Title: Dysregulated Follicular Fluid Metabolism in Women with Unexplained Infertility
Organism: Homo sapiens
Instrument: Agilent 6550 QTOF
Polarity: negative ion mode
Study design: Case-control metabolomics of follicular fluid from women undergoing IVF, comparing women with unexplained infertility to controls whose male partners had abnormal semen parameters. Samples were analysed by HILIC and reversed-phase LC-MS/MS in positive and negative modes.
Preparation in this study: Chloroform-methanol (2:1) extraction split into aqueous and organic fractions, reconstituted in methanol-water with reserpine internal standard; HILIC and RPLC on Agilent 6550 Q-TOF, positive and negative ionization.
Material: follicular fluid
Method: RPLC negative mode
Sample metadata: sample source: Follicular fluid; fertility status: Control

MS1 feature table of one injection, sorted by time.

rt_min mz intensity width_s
9.02 669.4794 1.9e3 18
9.02 931.6051 1.9e3 25
9.02 360.2347 1.7e3 25
9.02 486.2805 1.2e3 19
9.09 571.2823 2.3e3 38
9.09 842.5718 1.4e3 18
9.09 285.2383 1.2e3 25
9.19 587.3538 2.8e3 24
9.19 530.9845 2.5e3 58
9.19 389.2606 2.1e3 29
9.19 719.0187 1.3e3 62
9.23 455.3681 2.3e3 31
9.23 645.2920 2.3e3 29
9.23 362.2337 2.1e3 34
9.23 655.0111 1.7e3 100
9.23 446.9896 1.6e3 28
9.23 352.2799 1.3e3 22
9.23 506.9929 1.3e3 25
9.23 650.9990 1.3e3 35
9.23 691.0095 1.3e3 32
9.23 600.2815 1.0e3 40
9.31 536.9400 2.5e3 47
9.31 592.2511 2.1e3 49
9.31 640.1957 1.8e3 26
9.31 525.3730 1.5e3 63
9.31 642.1939 1.5e3 33
9.31 606.9967 1.5e3 31
9.31 683.0106 1.5e3 162
9.31 701.0123 1.4e3 96
9.31 370.9928 1.3e3 33
9.37 305.2415 2.6e3 56
9.37 337.1992 2.4e3 40
9.37 423.3053 2.0e3 35
9.37 388.2476 2.0e3 25
9.37 707.0106 1.9e3 26
9.37 592.3498 1.9e3 39
9.37 499.3002 1.9e3 48
9.37 616.3519 1.8e3 25
9.37 174.8362 1.8e3 51
9.37 352.9835 1.7e3 25
